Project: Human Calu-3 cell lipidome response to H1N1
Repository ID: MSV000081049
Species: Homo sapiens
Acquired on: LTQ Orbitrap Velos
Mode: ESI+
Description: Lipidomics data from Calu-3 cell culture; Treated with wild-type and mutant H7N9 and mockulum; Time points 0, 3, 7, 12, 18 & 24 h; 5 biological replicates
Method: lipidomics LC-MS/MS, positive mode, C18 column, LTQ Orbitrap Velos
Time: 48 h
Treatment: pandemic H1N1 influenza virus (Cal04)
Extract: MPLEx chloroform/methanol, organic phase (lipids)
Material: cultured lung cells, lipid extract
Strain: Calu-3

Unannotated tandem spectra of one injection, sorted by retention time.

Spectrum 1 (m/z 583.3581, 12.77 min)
No.;m/z (Th);norm. int.
1;323.176;0.12
2;341.097;0.19
3;395.193;0.17
4;443.076;0.15
5;482.356;0.34
6;499.251;0.12
7;523.321;0.22
8;525.357;1.00
9;526.157;0.16
10;527.324;0.42
11;540.348;0.21
12;548.428;0.16
13;549.391;0.16
14;551.068;0.22
15;565.450;0.92
16;566.431;0.34
17;571.735;0.85
18;574.435;0.23

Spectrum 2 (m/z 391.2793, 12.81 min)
No.;m/z (Th);norm. int.
1;113.112;0.27
2;148.939;0.81
3;166.985;0.13
4;260.904;0.31
5;279.077;1.00
6;373.300;0.12

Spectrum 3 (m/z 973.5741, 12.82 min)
No.;m/z (Th);norm. int.
1;319.104;0.10
2;375.166;1.00
3;431.227;0.34
4;487.289;0.06

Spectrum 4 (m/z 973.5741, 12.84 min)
No.;m/z (Th);norm. int.
1;263.011;0.05
2;319.086;0.10
3;375.144;0.53
4;431.250;0.45
5;487.302;1.00

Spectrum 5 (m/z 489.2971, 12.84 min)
No.;m/z (Th);norm. int.
1;319.103;0.07
2;320.108;0.18
3;321.111;0.19
4;375.166;0.11
5;376.170;0.59
6;377.172;1.00
7;433.148;0.06
8;433.234;0.13

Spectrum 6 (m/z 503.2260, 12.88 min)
No.;m/z (Th);norm. int.
1;217.096;0.18
2;353.183;0.07
3;371.193;0.01
4;447.163;0.26
5;503.224;1.00

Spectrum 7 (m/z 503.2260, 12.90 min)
No.;m/z (Th);norm. int.
1;217.054;0.11
2;353.196;0.08
3;447.187;1.00

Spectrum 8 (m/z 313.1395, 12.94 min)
No.;m/z (Th);norm. int.
1;91.053;1.00
2;101.059;0.04
3;105.032;0.25
4;111.043;0.18
5;129.052;0.13
6;145.099;0.07
7;149.021;0.74
8;183.099;0.10
9;193.099;0.11
10;201.043;0.10
11;209.093;0.04
12;217.098;0.06
13;267.080;0.13
14;283.027;0.06
15;295.145;0.05

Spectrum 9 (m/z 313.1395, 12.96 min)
No.;m/z (Th);norm. int.
1;91.089;0.16
2;95.009;0.07
3;105.142;0.04
4;129.076;0.06
5;149.041;0.19
6;193.108;0.13
7;199.139;0.04
8;201.076;0.05
9;204.987;1.00
10;205.851;0.08
11;207.258;0.09
12;226.984;0.08
13;239.150;0.36
14;267.230;0.11
15;271.215;0.07
16;277.027;0.07
17;295.166;0.27

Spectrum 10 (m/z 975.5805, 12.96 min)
No.;m/z (Th);norm. int.
1;319.104;0.11
2;320.107;0.09
3;375.166;0.98
4;376.170;1.00
5;377.172;0.39
6;431.227;0.30
7;432.231;0.41
8;433.233;0.19
9;487.287;0.04
10;488.292;0.04
11;531.250;0.05

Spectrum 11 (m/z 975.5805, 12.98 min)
No.;m/z (Th);norm. int.
1;319.134;0.09
2;320.060;0.07
3;375.142;0.50
4;376.143;0.48
5;377.103;0.17
6;431.242;0.26
7;432.195;0.38
8;433.248;0.22
9;487.321;0.48
10;488.273;1.00
11;489.280;0.49

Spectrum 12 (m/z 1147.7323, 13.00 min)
No.;m/z (Th);norm. int.
1;322.872;0.25
2;541.501;0.17
3;661.085;1.00
4;673.347;0.79
5;734.543;0.47
6;742.247;0.38
7;768.794;0.49
8;800.796;0.28
9;997.555;0.36
10;1038.617;0.50
11;1039.749;0.44
12;1059.626;0.28
13;1088.262;0.54
14;1099.814;0.36
15;1101.955;0.29
16;1103.795;0.28
17;1115.482;0.85
18;1121.181;0.52
